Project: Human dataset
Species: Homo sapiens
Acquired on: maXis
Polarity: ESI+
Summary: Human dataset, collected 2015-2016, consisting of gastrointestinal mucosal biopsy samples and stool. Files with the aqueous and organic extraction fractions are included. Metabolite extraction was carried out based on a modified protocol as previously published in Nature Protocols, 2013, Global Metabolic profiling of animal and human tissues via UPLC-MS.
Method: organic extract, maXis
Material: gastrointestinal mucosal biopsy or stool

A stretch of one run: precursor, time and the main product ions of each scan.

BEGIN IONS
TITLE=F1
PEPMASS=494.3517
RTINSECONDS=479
98.979 77
155.006 102
184.068 112
322.340 999
323.342 253
340.352 231
341.352 121
420.314 126
476.345 115
494.352 121
END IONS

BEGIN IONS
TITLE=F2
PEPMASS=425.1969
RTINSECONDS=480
169.016 146
169.993 175
184.066 206
184.944 270
281.124 227
311.150 160
343.182 152
365.178 354
366.177 154
425.196 999
END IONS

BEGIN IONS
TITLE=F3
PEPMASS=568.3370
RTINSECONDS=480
155.002 210
173.014 102
313.255 57
383.335 999
384.338 288
396.330 94
397.334 85
463.296 45
479.313 43
504.329 49
END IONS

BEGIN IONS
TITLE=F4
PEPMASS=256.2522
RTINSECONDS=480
116.967 227
126.960 228
135.961 294
145.958 187
146.952 208
148.968 257
157.965 241
158.974 203
189.992 280
256.252 999
END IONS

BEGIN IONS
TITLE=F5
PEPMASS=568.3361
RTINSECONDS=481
95.078 51
98.978 85
155.002 171
173.012 114
309.303 73
327.318 54
383.335 999
384.337 186
396.328 110
463.300 71
END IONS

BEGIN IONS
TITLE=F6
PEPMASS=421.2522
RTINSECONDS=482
98.979 237
112.988 94
155.003 999
163.008 154
170.988 205
184.066 235
321.192 151
336.171 107
339.205 209
357.213 146
END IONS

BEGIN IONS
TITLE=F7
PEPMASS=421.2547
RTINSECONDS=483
95.080 88
98.979 245
109.096 87
133.058 82
155.003 999
163.006 178
184.066 183
321.198 244
339.208 178
377.243 84
END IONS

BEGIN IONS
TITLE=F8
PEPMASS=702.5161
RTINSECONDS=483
155.002 139
184.066 999
279.257 139
313.263 229
339.275 839
340.277 286
364.246 119
561.502 101
563.521 103
564.523 94
END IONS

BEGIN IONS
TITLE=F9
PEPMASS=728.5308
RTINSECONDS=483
184.066 999
265.241 138
307.296 149
337.262 727
338.261 158
339.275 904
340.277 219
390.259 202
392.279 296
587.522 160
END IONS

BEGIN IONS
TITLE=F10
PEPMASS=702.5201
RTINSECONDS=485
124.994 68
184.067 999
279.257 122
313.264 170
314.267 114
339.278 600
340.280 211
364.247 158
390.260 69
561.507 78
END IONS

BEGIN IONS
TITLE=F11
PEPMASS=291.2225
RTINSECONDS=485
106.070 83
146.066 94
151.106 93
157.097 87
161.088 135
179.100 999
179.228 91
180.102 192
192.949 111
235.160 274
END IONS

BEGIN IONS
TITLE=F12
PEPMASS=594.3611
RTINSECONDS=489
98.982 136
109.097 112
155.007 351
166.057 121
173.015 210
184.068 193
336.323 135
409.356 999
410.363 176
422.351 287
END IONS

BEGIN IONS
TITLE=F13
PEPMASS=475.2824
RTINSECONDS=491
175.012 38
251.038 791
252.041 206
253.042 57
307.099 999
308.102 148
363.161 680
364.162 170
367.307 37
419.220 47
END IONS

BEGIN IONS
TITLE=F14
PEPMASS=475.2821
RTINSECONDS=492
147.111 54
251.039 999
252.042 150
307.099 900
308.104 206
363.160 826
364.163 206
365.166 41
419.222 70
END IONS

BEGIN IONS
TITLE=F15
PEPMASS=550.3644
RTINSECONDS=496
119.083 79
173.012 89
198.044 94
216.055 117
335.313 91
378.355 208
379.359 100
409.350 999
410.352 284
411.346 82
END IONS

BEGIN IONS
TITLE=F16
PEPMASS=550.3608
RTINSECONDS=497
111.111 112
149.121 68
173.012 95
216.053 87
378.353 230
391.339 67
409.348 999
410.351 189
493.975 63
509.216 61
END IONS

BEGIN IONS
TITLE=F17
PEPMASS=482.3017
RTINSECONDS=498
81.086 122
155.002 171
167.849 121
243.919 113
308.277 118
310.292 176
339.270 201
341.288 999
342.294 130
395.075 125
END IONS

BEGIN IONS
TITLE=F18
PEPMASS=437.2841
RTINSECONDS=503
56.912 54
112.994 874
151.008 104
169.019 999
170.027 80
179.003 58
198.991 53
248.039 58
369.179 52
435.314 71
END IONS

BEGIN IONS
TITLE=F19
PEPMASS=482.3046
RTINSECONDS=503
112.996 102
158.967 98
216.064 113
227.127 126
317.193 168
339.268 139
341.289 999
342.293 102
342.338 152
367.308 129
END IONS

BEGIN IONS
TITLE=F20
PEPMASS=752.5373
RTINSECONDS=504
119.081 142
133.099 146
184.067 390
203.172 273
294.306 202
361.264 999
362.267 313
392.282 234
393.284 152
611.523 143
END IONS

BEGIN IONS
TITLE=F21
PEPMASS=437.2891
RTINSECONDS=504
112.996 702
139.012 60
151.011 62
169.021 999
184.066 181
232.066 58
263.197 59
315.161 60
369.176 74
398.130 59
END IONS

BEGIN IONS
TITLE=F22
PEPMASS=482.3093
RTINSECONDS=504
112.122 118
137.094 121
155.007 134
179.099 542
213.122 120
310.304 170
339.284 142
341.294 999
342.297 212
373.096 118
END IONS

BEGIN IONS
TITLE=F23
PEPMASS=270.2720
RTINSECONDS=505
102.085 58
103.072 35
107.079 50
109.099 109
118.106 35
120.955 58
148.087 38
228.237 35
252.263 55
270.272 999
END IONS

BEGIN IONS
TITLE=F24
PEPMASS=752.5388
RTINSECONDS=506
157.098 137
184.067 321
203.170 125
294.307 162
307.289 161
361.265 999
362.268 125
389.296 140
392.280 330
613.540 118
END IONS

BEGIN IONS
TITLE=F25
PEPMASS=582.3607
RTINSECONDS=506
98.980 145
106.046 60
155.005 206
173.015 221
397.356 999
398.360 282
410.353 137
411.354 60
477.324 63
525.165 64
END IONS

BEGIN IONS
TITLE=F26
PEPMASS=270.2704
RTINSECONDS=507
51.987 84
102.085 167
105.065 119
116.104 107
117.949 101
134.963 137
148.968 81
168.972 123
201.159 125
270.271 999
END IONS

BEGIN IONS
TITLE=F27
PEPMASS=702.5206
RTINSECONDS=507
184.066 869
185.070 130
279.256 163
313.264 339
339.279 999
340.283 299
364.248 185
517.367 253
563.523 151
641.362 153
END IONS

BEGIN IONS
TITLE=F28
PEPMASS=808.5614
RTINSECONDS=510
146.977 222
184.068 999
185.070 60
603.520 69
604.521 36
625.499 138
626.506 60
749.486 107
750.489 77
808.562 160
END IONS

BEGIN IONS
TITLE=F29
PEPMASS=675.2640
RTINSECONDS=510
95.084 28
124.994 26
184.068 238
251.167 24
313.265 26
318.176 22
409.163 96
534.397 22
599.233 33
675.264 999
END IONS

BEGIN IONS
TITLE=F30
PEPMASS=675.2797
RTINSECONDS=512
184.073 212
293.158 36
313.271 96
331.192 35
339.290 50
350.309 40
351.251 47
409.172 77
410.174 48
675.279 999
END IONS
